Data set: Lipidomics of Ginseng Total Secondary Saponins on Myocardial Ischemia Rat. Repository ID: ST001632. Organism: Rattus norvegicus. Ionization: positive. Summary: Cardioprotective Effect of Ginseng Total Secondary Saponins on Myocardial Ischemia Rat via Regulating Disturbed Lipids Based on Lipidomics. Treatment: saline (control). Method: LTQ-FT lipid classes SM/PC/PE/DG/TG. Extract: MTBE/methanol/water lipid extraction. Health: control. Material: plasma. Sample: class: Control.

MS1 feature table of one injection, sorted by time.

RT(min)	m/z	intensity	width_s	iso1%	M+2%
3.17	588.410	1.8e3	9	-	-
5.08	680.515	1.5e3	21	-	-
5.48	588.410	2.0e3	31	-	-
5.72	680.516	1.9e3	11	-	-
6.39	680.516	3.6e3	15	-	-
6.39	588.410	2.1e3	16	-	-
7.29	512.335	2.1e3	4	-	-
7.32	566.428	2.1e3	11	-	-
7.34	927.663	3.9e3	8	-	-
7.36	703.500	2.5e3	14	-	-
7.37	816.584	2.5e3	16	-	-
7.45	928.665	3.5e3	11	-	-
7.45	638.330	2.5e3	4	-	-
7.47	588.410	3.4e3	26	-	-
7.47	594.161	3.0e3	20	-	-
7.52	520.276	1.1e3	7	-	-
7.58	809.622	2.2e3	14	-	-
7.75	544.361	3.9e3	7	-	-
8.55	594.160	2.4e3	15	-	-
8.63	809.623	2.7e3	5	-	-
8.65	927.662	3.7e3	11	57	-
8.65	570.353	3.5e3	5	-	-
8.69	588.410	3.2e3	26	-	-
8.69	703.501	2.7e3	14	-	-
8.71	566.428	3.1e3	14	-	-
9.00	696.538	3.3e3	5	-	-
9.32	566.428	3.9e3	6	-	-
9.64	566.428	4.1e3	18	-	-
9.65	594.161	2.1e3	24	-	-
9.67	696.538	3.7e3	18	-	-
9.67	589.413	2.5e3	14	-	-
9.74	496.340	3.8e3	12	-	-
9.74	475.325	1.8e3	7	-	-
9.85	701.469	2.5e3	8	-	-
10.25	701.469	2.8e3	7	-	-
10.40	681.518	3.8e3	18	-	-
10.63	722.413	2.4e3	6	-	-
10.76	1036.772	4.0e3	5	-	-
10.81	426.218	2.3e3	8	-	-
10.86	559.418	2.9e3	6	-	-
10.88	493.400	3.2e3	10	-	-
10.98	679.488	2.2e3	7	-	-
11.16	816.643	2.6e3	9	-	-
11.32	816.495	2.5e3	20	-	-
11.33	625.368	2.8e3	6	-	-
11.35	681.518	2.7e3	20	-	-
11.46	426.218	3.1e3	20	-	-
11.47	810.627	2.0e3	7	-	-
11.49	598.431	3.5e3	4	-	-
17.40	815.492	2.3e3	14	-	-
17.48	403.233	3.1e3	6	-	-
17.56	810.626	3.1e3	7	-	-
17.61	760.586	2.9e3	9	-	-
17.63	902.817	4.1e3	14	-	-
17.97	803.543	4.0e3	11	-	-
18.21	794.604	2.6e3	9	-	-
18.31	923.791	4.0e3	29	-	-
18.31	426.218	2.5e3	6	-	-
18.34	804.546	3.4e3	5	-	-
18.34	731.490	2.4e3	6	-	-
18.37	813.684	3.6e3	14	-	-
18.39	807.572	3.2e3	7	-	-
18.39	717.464	2.2e3	8	-	-
18.49	622.577	2.9e3	10	-	-
18.52	760.585	3.1e3	9	-	-
18.59	848.771	4.1e3	9	-	-
18.59	813.683	2.9e3	8	-	-
18.62	899.790	3.2e3	7	-	-
18.68	900.801	2.5e3	7	-	-
18.77	787.604	3.1e3	9	-	-
18.85	810.624	3.4e3	23	-	-
18.86	892.868	3.7e3	9	-	-
18.90	815.699	2.1e3	15	-	-
18.91	897.773	3.2e3	10	-	-
18.95	1000.928	3.6e3	10	-	-
18.96	806.570	3.6e3	14	-	-
19.06	703.500	3.8e3	10	-	-
19.08	898.787	3.6e3	16	-	-
19.11	787.605	3.7e3	10	-	-
19.13	681.518	3.6e3	16	-	-
19.16	875.814	2.3e3	9	-	-
19.19	877.806	3.1e3	18	-	-
19.19	848.770	3.0e3	25	-	-
19.19	454.293	3.0e3	11	-	-
19.19	441.188	2.7e3	13	-	-
19.28	679.489	2.3e3	13	-	-
19.39	403.233	2.6e3	22	-	-
19.47	759.572	3.3e3	9	-	-
19.49	794.602	2.5e3	6	-	-
19.52	808.585	3.1e3	9	-	-
19.59	897.772	2.7e3	14	-	-
19.59	815.491	2.4e3	14	-	-
19.59	679.489	1.9e3	7	-	-
19.62	894.754	3.1e3	27	-	-
19.69	717.466	3.3e3	5	-	-
19.82	441.188	4.1e3	5	-	-
19.82	429.241	3.4e3	11	-	-
19.85	898.787	3.2e3	9	-	-
19.87	876.804	3.4e3	14	-	-
19.95	834.600	3.7e3	21	-	-
